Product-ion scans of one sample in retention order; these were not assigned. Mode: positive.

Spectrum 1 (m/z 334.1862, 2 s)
{"msms": [[97.132, 29], [99.087, 24], [101.112, 29], [113.056, 19], [115.063, 25], [157.136, 20], [169.133, 23], [171.187, 29], [299.258, 19], [317.217, 100]]}

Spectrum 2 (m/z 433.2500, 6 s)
{"msms": [[335.145, 10], [345.275, 7], [371.327, 9], [373.121, 9], [387.226, 9], [389.167, 8], [397.276, 10], [398.313, 27], [415.196, 72], [416.262, 100]]}

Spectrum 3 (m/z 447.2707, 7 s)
{"msms": [[97.116, 14], [109.034, 16], [113.106, 17], [157.120, 16], [169.064, 29], [318.182, 32], [371.247, 17], [413.207, 37], [430.415, 26], [431.211, 100]]}

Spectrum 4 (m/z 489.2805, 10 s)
{"msms": [[369.182, 12], [401.215, 19], [429.260, 19], [431.235, 14], [444.399, 12], [453.411, 12], [454.350, 27], [471.281, 100], [472.318, 80], [480.906, 64]]}

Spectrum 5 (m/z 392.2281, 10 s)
{"msms": [[97.122, 23], [99.038, 37], [113.027, 41], [115.140, 14], [149.019, 22], [157.104, 37], [280.212, 20], [357.206, 45], [374.306, 63], [375.165, 100]]}

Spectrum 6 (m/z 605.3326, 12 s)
{"msms": [[417.342, 17], [475.220, 42], [507.014, 25], [545.322, 30], [547.334, 18], [561.281, 16], [570.356, 21], [586.712, 100], [587.577, 61], [588.377, 42]]}

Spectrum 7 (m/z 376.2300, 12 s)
{"msms": [[97.083, 11], [99.071, 37], [113.041, 7], [123.072, 7], [157.084, 52], [169.157, 6], [299.160, 10], [341.144, 48], [358.374, 18], [359.187, 100]]}

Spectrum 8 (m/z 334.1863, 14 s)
{"msms": [[109.147, 18], [113.089, 22], [115.133, 24], [157.053, 17], [167.142, 20], [169.124, 28], [171.193, 27], [215.123, 21], [316.274, 42], [317.227, 100]]}

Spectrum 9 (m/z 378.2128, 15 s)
{"msms": [[99.111, 45], [101.112, 23], [111.077, 25], [113.114, 27], [115.088, 40], [141.181, 35], [156.976, 59], [343.199, 31], [360.181, 79], [361.167, 100]]}

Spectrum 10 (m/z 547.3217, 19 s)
{"msms": [[417.209, 23], [427.256, 15], [459.074, 15], [471.335, 13], [487.409, 14], [489.349, 19], [512.338, 31], [528.681, 100], [529.546, 80], [530.399, 42]]}

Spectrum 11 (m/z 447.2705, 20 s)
{"msms": [[99.046, 14], [109.087, 14], [123.049, 18], [157.098, 16], [169.065, 26], [318.228, 32], [371.280, 17], [413.221, 52], [430.424, 22], [431.208, 100]]}

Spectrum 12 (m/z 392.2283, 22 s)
{"msms": [[97.130, 17], [99.122, 27], [113.059, 26], [123.059, 11], [149.013, 14], [157.170, 29], [280.082, 11], [357.115, 48], [374.279, 43], [375.178, 100]]}

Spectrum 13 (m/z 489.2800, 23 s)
{"msms": [[369.031, 15], [401.212, 12], [429.280, 16], [431.246, 13], [443.351, 16], [453.237, 16], [454.247, 22], [471.091, 100], [472.255, 91], [480.797, 68]]}

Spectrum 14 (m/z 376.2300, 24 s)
{"msms": [[97.078, 13], [99.031, 36], [113.144, 11], [115.055, 6], [123.141, 7], [157.043, 48], [169.094, 10], [299.145, 7], [341.170, 45], [359.203, 100]]}

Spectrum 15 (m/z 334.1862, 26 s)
{"msms": [[99.076, 17], [109.044, 16], [113.001, 30], [123.150, 15], [157.054, 19], [169.150, 17], [171.194, 16], [299.222, 25], [316.109, 31], [317.203, 100]]}

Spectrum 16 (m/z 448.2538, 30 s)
{"msms": [[97.032, 16], [99.046, 21], [115.042, 18], [141.115, 18], [169.096, 27], [318.137, 34], [371.129, 23], [413.086, 52], [430.325, 25], [431.167, 100]]}

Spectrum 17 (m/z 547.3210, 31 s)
{"msms": [[417.209, 44], [449.017, 21], [459.269, 13], [487.188, 27], [489.242, 13], [503.116, 11], [512.271, 28], [528.477, 71], [529.467, 100], [530.304, 64]]}

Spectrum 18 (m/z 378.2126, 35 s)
{"msms": [[97.060, 34], [99.084, 49], [113.127, 22], [115.142, 32], [123.147, 28], [141.026, 28], [157.085, 60], [343.212, 33], [360.204, 50], [361.154, 100]]}

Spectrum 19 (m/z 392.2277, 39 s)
{"msms": [[97.054, 15], [99.094, 26], [113.021, 26], [115.090, 15], [148.968, 10], [157.043, 20], [171.022, 11], [357.055, 41], [374.168, 52], [375.141, 100]]}

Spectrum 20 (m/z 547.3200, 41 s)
{"msms": [[417.230, 59], [459.276, 25], [487.322, 28], [489.264, 18], [503.308, 12], [511.393, 14], [512.382, 26], [528.720, 98], [529.469, 100], [530.301, 51]]}

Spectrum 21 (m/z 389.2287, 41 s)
{"msms": [[269.280, 7], [291.045, 7], [301.202, 8], [329.271, 10], [331.161, 7], [343.276, 12], [353.270, 7], [354.253, 11], [371.223, 78], [372.307, 100]]}

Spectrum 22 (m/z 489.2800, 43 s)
{"msms": [[359.227, 19], [369.221, 14], [401.354, 18], [429.296, 18], [431.255, 17], [453.407, 18], [454.282, 26], [471.253, 92], [472.355, 90], [480.892, 100]]}

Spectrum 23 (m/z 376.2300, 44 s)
{"msms": [[97.074, 12], [99.005, 40], [113.082, 11], [115.073, 7], [157.035, 53], [169.038, 8], [299.053, 11], [341.131, 51], [358.345, 15], [359.158, 100]]}

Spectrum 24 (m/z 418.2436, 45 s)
{"msms": [[275.104, 20], [299.187, 10], [342.315, 11], [359.151, 23], [361.205, 13], [373.320, 12], [383.285, 20], [384.297, 28], [401.285, 100], [402.239, 55]]}

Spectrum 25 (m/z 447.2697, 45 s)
{"msms": [[99.086, 14], [115.048, 16], [123.083, 13], [157.097, 19], [169.072, 28], [318.203, 38], [371.213, 16], [413.215, 47], [430.414, 24], [431.217, 100]]}

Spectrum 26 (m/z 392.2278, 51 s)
{"msms": [[97.116, 20], [99.045, 29], [113.122, 27], [149.153, 18], [157.015, 34], [280.140, 14], [357.179, 48], [373.300, 13], [374.254, 51], [375.153, 100]]}

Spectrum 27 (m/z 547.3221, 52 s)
{"msms": [[417.251, 24], [449.189, 16], [470.375, 13], [487.185, 25], [489.317, 15], [511.591, 15], [512.383, 27], [528.520, 69], [529.424, 100], [530.265, 54]]}

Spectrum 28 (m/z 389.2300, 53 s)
{"msms": [[243.247, 7], [301.247, 7], [325.270, 8], [329.300, 13], [343.240, 8], [353.176, 14], [354.263, 7], [370.445, 7], [371.289, 75], [372.211, 100]]}

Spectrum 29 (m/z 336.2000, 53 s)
{"msms": [[99.135, 13], [113.096, 14], [115.052, 9], [131.142, 10], [248.232, 12], [273.148, 9], [276.138, 13], [301.213, 14], [318.289, 100], [319.255, 58]]}

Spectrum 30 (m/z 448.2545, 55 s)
{"msms": [[99.111, 16], [113.077, 17], [115.042, 17], [123.053, 17], [157.070, 16], [169.087, 29], [318.293, 34], [371.214, 18], [413.165, 47], [431.229, 100]]}

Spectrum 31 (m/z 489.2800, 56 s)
{"msms": [[359.170, 15], [369.276, 10], [401.277, 17], [429.282, 27], [431.342, 15], [453.280, 10], [454.223, 25], [471.258, 87], [472.296, 100], [480.860, 62]]}

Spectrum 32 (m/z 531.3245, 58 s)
{"msms": [[401.170, 61], [411.245, 26], [433.189, 30], [471.258, 21], [473.309, 25], [495.341, 21], [496.313, 49], [512.747, 20], [513.364, 74], [514.334, 100]]}

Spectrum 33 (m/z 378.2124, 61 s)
{"msms": [[97.112, 42], [99.013, 64], [113.031, 31], [115.098, 30], [141.111, 24], [157.109, 50], [248.180, 30], [343.323, 23], [360.255, 56], [361.148, 100]]}

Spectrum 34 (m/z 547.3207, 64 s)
{"msms": [[417.303, 43], [427.318, 17], [449.006, 17], [459.422, 19], [487.325, 24], [489.293, 21], [512.300, 32], [528.691, 100], [529.492, 97], [530.416, 76]]}

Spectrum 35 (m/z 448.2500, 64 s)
{"msms": [[99.102, 16], [109.091, 14], [141.097, 14], [157.155, 18], [169.093, 30], [318.173, 32], [371.298, 14], [413.293, 34], [430.079, 23], [431.172, 100]]}

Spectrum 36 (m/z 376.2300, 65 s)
{"msms": [[99.065, 40], [113.103, 9], [157.093, 53], [169.158, 8], [171.099, 5], [299.280, 6], [313.315, 5], [340.653, 7], [341.328, 34], [359.202, 100]]}

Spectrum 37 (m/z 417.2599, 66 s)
{"msms": [[195.161, 9], [297.221, 16], [329.193, 30], [357.208, 9], [359.351, 11], [371.172, 20], [381.315, 15], [382.348, 18], [399.260, 93], [400.193, 100]]}

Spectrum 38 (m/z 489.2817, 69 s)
{"msms": [[255.203, 11], [359.322, 22], [369.335, 16], [429.279, 17], [431.210, 20], [453.317, 14], [454.277, 19], [471.207, 100], [472.354, 89], [480.920, 71]]}

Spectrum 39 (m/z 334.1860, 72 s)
{"msms": [[97.099, 30], [99.092, 17], [101.138, 32], [113.016, 20], [115.061, 27], [169.073, 19], [171.206, 27], [299.256, 18], [316.293, 32], [317.258, 100]]}

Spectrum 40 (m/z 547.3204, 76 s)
{"msms": [[417.297, 40], [449.166, 12], [459.267, 11], [487.276, 13], [489.337, 14], [503.178, 10], [512.341, 17], [528.625, 74], [529.420, 100], [530.346, 49]]}

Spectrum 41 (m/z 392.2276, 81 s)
{"msms": [[97.058, 16], [99.084, 23], [113.039, 22], [115.096, 13], [149.059, 11], [157.019, 18], [280.165, 10], [357.147, 39], [374.236, 34], [375.152, 100]]}

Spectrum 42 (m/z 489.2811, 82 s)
{"msms": [[357.204, 15], [369.126, 21], [390.975, 15], [401.239, 19], [429.109, 27], [445.133, 14], [454.257, 19], [471.316, 100], [472.264, 89], [480.872, 81]]}

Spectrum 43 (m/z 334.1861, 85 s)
{"msms": [[99.009, 22], [101.081, 31], [113.072, 23], [115.136, 19], [167.074, 17], [169.125, 22], [171.145, 23], [299.136, 26], [316.388, 31], [317.096, 100]]}

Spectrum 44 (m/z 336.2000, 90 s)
{"msms": [[97.116, 12], [99.093, 21], [115.079, 19], [141.121, 13], [157.096, 16], [272.226, 13], [276.187, 20], [301.127, 30], [318.152, 100], [319.210, 79]]}

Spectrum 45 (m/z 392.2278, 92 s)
{"msms": [[97.069, 19], [99.128, 33], [113.047, 38], [149.100, 19], [157.164, 32], [262.200, 14], [329.288, 14], [357.205, 41], [374.312, 44], [375.186, 100]]}

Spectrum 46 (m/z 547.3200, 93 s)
{"msms": [[343.114, 15], [417.238, 37], [449.187, 17], [459.310, 22], [487.204, 23], [489.373, 13], [512.258, 20], [528.633, 81], [529.465, 100], [530.298, 40]]}

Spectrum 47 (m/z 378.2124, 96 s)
{"msms": [[97.069, 29], [98.994, 57], [111.110, 26], [113.060, 34], [115.114, 32], [123.114, 25], [157.071, 52], [343.119, 35], [360.132, 76], [361.250, 100]]}

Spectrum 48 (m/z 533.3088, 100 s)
{"msms": [[403.341, 46], [435.116, 21], [473.268, 35], [475.196, 19], [497.396, 16], [498.421, 14], [514.711, 27], [515.401, 100], [516.287, 56], [524.839, 66]]}

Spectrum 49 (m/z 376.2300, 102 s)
{"msms": [[97.071, 9], [98.994, 33], [113.031, 8], [115.079, 7], [123.029, 7], [157.031, 46], [299.202, 7], [341.126, 39], [358.355, 17], [359.157, 100]]}

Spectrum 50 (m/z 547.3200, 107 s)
{"msms": [[417.340, 37], [427.266, 16], [470.349, 16], [487.196, 26], [489.159, 22], [511.372, 15], [512.334, 28], [528.670, 86], [529.492, 100], [530.393, 50]]}

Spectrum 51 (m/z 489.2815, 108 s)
{"msms": [[359.263, 24], [401.308, 16], [412.226, 15], [429.213, 14], [431.205, 17], [454.372, 16], [471.155, 100], [472.233, 90], [480.861, 53], [489.281, 17]]}

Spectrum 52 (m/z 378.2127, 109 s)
{"msms": [[99.023, 67], [113.018, 38], [115.093, 50], [123.084, 25], [141.130, 25], [157.114, 77], [248.137, 27], [343.328, 36], [360.169, 76], [361.244, 100]]}

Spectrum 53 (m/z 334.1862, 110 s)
{"msms": [[101.127, 23], [113.015, 18], [115.142, 23], [149.076, 18], [157.007, 17], [169.177, 44], [171.164, 27], [299.159, 30], [316.196, 42], [317.130, 100]]}

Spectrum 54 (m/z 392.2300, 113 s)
{"msms": [[97.081, 22], [99.099, 26], [113.105, 28], [115.084, 16], [149.019, 19], [157.018, 31], [280.163, 16], [357.216, 41], [374.431, 47], [375.192, 100]]}

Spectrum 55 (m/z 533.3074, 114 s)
{"msms": [[403.111, 39], [445.319, 22], [471.332, 14], [473.195, 38], [475.139, 20], [497.411, 13], [498.255, 49], [515.168, 100], [516.244, 87], [524.853, 90]]}

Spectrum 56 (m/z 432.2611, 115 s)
{"msms": [[313.079, 7], [320.979, 11], [322.976, 8], [356.332, 13], [373.280, 17], [387.353, 7], [397.430, 10], [398.271, 16], [415.245, 74], [416.262, 100]]}

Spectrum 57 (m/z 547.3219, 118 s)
{"msms": [[417.259, 31], [459.287, 22], [487.409, 21], [489.280, 22], [503.276, 14], [511.379, 19], [512.311, 33], [528.533, 100], [529.438, 96], [530.358, 73]]}

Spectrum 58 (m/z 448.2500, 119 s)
{"msms": [[115.042, 15], [123.025, 14], [141.093, 14], [157.111, 13], [169.090, 26], [318.160, 27], [371.138, 14], [413.133, 41], [430.297, 24], [431.191, 100]]}

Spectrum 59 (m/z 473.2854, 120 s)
{"msms": [[267.154, 12], [343.251, 20], [375.198, 12], [385.210, 20], [413.270, 16], [415.079, 24], [437.414, 18], [438.269, 18], [455.139, 100], [456.235, 81]]}

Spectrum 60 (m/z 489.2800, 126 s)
{"msms": [[359.310, 13], [369.266, 13], [401.246, 12], [429.308, 15], [431.343, 19], [445.185, 13], [454.297, 17], [471.203, 100], [472.245, 78], [480.887, 72]]}

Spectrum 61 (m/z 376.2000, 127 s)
{"msms": [[97.087, 9], [99.021, 34], [111.060, 8], [113.144, 9], [115.069, 7], [157.054, 45], [299.142, 9], [331.027, 8], [341.155, 39], [358.995, 100]]}

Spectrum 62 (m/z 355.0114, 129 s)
{"msms": [[209.172, 11], [255.167, 15], [267.132, 15], [293.024, 19], [295.007, 44], [297.167, 11], [309.026, 82], [311.011, 12], [313.071, 11], [337.138, 100]]}

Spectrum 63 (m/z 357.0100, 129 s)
{"msms": [[143.082, 2], [247.093, 11], [252.998, 2], [267.013, 3], [295.009, 2], [296.988, 17], [311.003, 16], [313.019, 1], [338.998, 1], [357.009, 100]]}

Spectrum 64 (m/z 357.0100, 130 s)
{"msms": [[113.146, 10], [223.271, 10], [295.079, 25], [297.002, 45], [310.958, 68], [313.197, 15], [321.208, 26], [338.201, 17], [339.179, 100], [340.202, 23]]}

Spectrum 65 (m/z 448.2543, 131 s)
{"msms": [[99.093, 19], [113.057, 14], [115.060, 15], [157.089, 13], [169.053, 24], [318.236, 32], [371.265, 15], [413.185, 42], [430.395, 18], [431.271, 100]]}

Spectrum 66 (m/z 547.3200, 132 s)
{"msms": [[417.216, 33], [449.040, 14], [459.238, 15], [487.328, 20], [489.380, 12], [511.593, 10], [512.307, 18], [528.529, 69], [529.373, 100], [530.263, 54]]}

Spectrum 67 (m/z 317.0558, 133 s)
{"msms": [[257.279, 6], [259.145, 7], [271.023, 71], [272.110, 6], [275.223, 5], [281.154, 7], [282.082, 6], [289.140, 32], [299.221, 100], [300.170, 62]]}

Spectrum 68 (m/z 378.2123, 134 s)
{"msms": [[97.029, 40], [99.073, 53], [113.002, 40], [115.042, 47], [123.110, 23], [157.036, 56], [248.153, 25], [343.149, 34], [360.230, 47], [361.177, 100]]}

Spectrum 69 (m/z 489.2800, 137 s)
{"msms": [[359.223, 15], [368.005, 25], [391.076, 21], [401.125, 17], [429.268, 15], [453.207, 16], [454.275, 21], [471.299, 100], [472.266, 78], [480.752, 41]]}

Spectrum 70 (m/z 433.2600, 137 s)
{"msms": [[123.140, 6], [169.065, 6], [342.282, 14], [343.294, 11], [345.087, 7], [397.215, 13], [398.198, 20], [414.186, 8], [415.267, 83], [416.249, 100]]}

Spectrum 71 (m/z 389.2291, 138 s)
{"msms": [[169.127, 5], [326.332, 6], [329.264, 6], [343.316, 13], [346.141, 5], [347.234, 6], [353.161, 13], [354.236, 16], [371.178, 81], [372.224, 100]]}

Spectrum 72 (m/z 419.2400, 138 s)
{"msms": [[275.206, 13], [356.254, 7], [359.168, 10], [361.302, 12], [373.193, 18], [375.178, 7], [383.199, 16], [384.227, 19], [401.126, 100], [402.179, 70]]}

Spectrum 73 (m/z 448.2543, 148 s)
{"msms": [[97.064, 14], [115.132, 13], [123.120, 15], [169.082, 23], [318.241, 26], [371.267, 17], [395.251, 18], [413.224, 33], [430.334, 30], [431.245, 100]]}

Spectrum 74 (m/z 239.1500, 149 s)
{"msms": [[89.047, 34], [133.068, 100], [151.085, 11], [177.073, 30], [179.125, 4], [181.118, 4], [193.044, 8], [195.118, 10], [203.130, 5], [221.113, 39]]}

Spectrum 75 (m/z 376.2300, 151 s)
{"msms": [[97.047, 13], [99.138, 45], [115.058, 9], [123.129, 12], [157.050, 56], [169.094, 8], [341.089, 48], [357.198, 10], [358.260, 24], [359.144, 100]]}

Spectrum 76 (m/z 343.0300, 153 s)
{"msms": [[123.118, 13], [197.101, 17], [211.047, 20], [213.107, 21], [243.135, 63], [255.147, 100], [261.057, 100], [269.226, 13], [283.200, 23], [325.200, 43]]}

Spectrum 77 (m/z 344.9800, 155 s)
{"msms": [[104.992, 68], [180.979, 8], [262.982, 100]]}

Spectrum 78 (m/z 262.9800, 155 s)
{"msms": [[104.992, 100], [180.979, 7]]}

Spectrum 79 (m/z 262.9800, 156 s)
{"msms": [[104.993, 86], [132.115, 52], [181.031, 19], [203.130, 20], [205.158, 10], [217.174, 16], [221.183, 8], [227.273, 10], [244.053, 11], [245.243, 100]]}

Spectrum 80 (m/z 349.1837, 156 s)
{"msms": [[235.170, 44], [247.174, 28], [249.110, 48], [261.118, 37], [289.065, 100], [291.207, 50], [305.158, 24], [317.204, 73], [331.288, 98], [332.164, 32]]}

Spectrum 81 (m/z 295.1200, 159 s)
{"msms": [[123.014, 34], [137.148, 18], [181.144, 30], [191.154, 17], [195.139, 17], [207.095, 30], [235.083, 44], [237.122, 38], [249.171, 18], [277.141, 100]]}

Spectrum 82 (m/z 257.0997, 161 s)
{"msms": [[137.138, 13], [159.184, 16], [169.126, 16], [175.066, 32], [197.098, 19], [211.196, 23], [225.121, 17], [238.206, 13], [239.136, 100], [240.166, 20]]}

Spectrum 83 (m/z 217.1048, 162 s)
{"msms": [[115.030, 7], [144.093, 7], [157.092, 32], [158.042, 11], [161.132, 10], [171.139, 7], [173.041, 64], [175.094, 32], [185.162, 16], [199.163, 100]]}

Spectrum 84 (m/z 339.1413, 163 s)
{"msms": [[123.081, 29], [209.089, 79], [225.141, 23], [239.110, 24], [251.157, 63], [265.182, 24], [267.148, 18], [279.136, 80], [281.159, 19], [321.214, 100]]}

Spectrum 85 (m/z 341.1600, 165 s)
{"msms": [[123.026, 18], [181.098, 32], [183.096, 29], [193.114, 17], [209.070, 100], [237.178, 15], [253.144, 44], [267.119, 17], [281.136, 22], [323.165, 73]]}

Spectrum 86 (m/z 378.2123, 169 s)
{"msms": [[97.066, 39], [99.078, 49], [101.085, 31], [113.090, 30], [115.134, 34], [123.089, 22], [157.121, 28], [343.191, 52], [360.278, 73], [361.179, 100]]}

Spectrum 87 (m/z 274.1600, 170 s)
{"msms": [[170.002, 100], [193.123, 30], [211.134, 37], [221.117, 38], [239.128, 51]]}

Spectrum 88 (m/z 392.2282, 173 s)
{"msms": [[97.118, 23], [99.134, 23], [113.050, 24], [115.088, 14], [149.030, 21], [157.063, 21], [329.269, 22], [357.084, 52], [374.263, 39], [375.157, 100]]}

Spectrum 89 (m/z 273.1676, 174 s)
{"msms": [[213.209, 14], [215.122, 12], [217.251, 16], [227.219, 18], [231.162, 20], [237.241, 13], [241.146, 11], [245.111, 10], [255.128, 100], [256.121, 63]]}

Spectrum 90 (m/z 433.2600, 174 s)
{"msms": [[311.258, 11], [319.326, 8], [345.111, 15], [373.204, 13], [375.187, 13], [389.284, 9], [397.206, 9], [398.267, 22], [415.200, 100], [416.237, 82]]}

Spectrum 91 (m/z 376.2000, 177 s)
{"msms": [[97.038, 10], [99.031, 40], [111.075, 8], [113.072, 9], [157.124, 56], [169.105, 8], [299.166, 9], [341.124, 39], [358.279, 17], [359.218, 100]]}

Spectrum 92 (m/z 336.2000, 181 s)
{"msms": [[97.119, 15], [101.131, 14], [113.153, 15], [115.024, 32], [123.110, 20], [131.102, 18], [277.177, 17], [301.195, 27], [318.201, 100], [319.147, 65]]}

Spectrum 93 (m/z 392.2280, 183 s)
{"msms": [[97.134, 15], [99.034, 30], [111.065, 11], [113.034, 24], [115.082, 17], [149.052, 13], [157.068, 32], [357.178, 42], [374.145, 59], [375.138, 100]]}

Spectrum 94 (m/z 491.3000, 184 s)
{"msms": [[252.236, 15], [361.276, 21], [403.348, 20], [431.175, 28], [433.326, 20], [455.269, 14], [456.408, 28], [472.419, 24], [473.283, 100], [474.366, 74]]}

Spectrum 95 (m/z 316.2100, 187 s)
{"msms": [[102.116, 9], [176.071, 13], [184.169, 5], [216.095, 100], [239.108, 10], [256.178, 8], [260.149, 6], [281.163, 11], [298.363, 15], [299.162, 65]]}

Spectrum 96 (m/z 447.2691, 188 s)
{"msms": [[99.017, 12], [109.132, 16], [113.036, 12], [123.093, 15], [169.113, 24], [318.212, 25], [371.221, 13], [413.299, 40], [430.372, 22], [431.204, 100]]}

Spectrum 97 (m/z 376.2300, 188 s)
{"msms": [[99.051, 32], [111.113, 8], [113.094, 10], [123.103, 9], [157.148, 43], [169.101, 10], [299.228, 8], [341.180, 45], [358.329, 18], [359.147, 100]]}

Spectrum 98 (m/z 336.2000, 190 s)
{"msms": [[97.048, 17], [101.054, 36], [115.118, 32], [269.156, 20], [276.271, 29], [278.243, 20], [285.062, 18], [301.227, 18], [318.251, 97], [319.216, 100]]}

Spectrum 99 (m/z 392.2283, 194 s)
{"msms": [[97.134, 16], [99.042, 30], [113.019, 34], [115.007, 20], [123.102, 14], [157.165, 28], [329.198, 13], [357.234, 30], [374.282, 51], [375.185, 100]]}

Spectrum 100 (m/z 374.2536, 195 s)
{"msms": [[111.090, 6], [113.047, 14], [146.188, 53], [169.196, 5], [297.175, 12], [311.133, 5], [329.282, 7], [339.209, 22], [356.304, 17], [357.229, 100]]}

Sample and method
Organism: Homo sapiens
Instrument: LTQ Velos ETD
Run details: method: LC-MS/MS lipidomics positive mode; clinical group: reference population, no known metabolic disease; material: blood plasma
Data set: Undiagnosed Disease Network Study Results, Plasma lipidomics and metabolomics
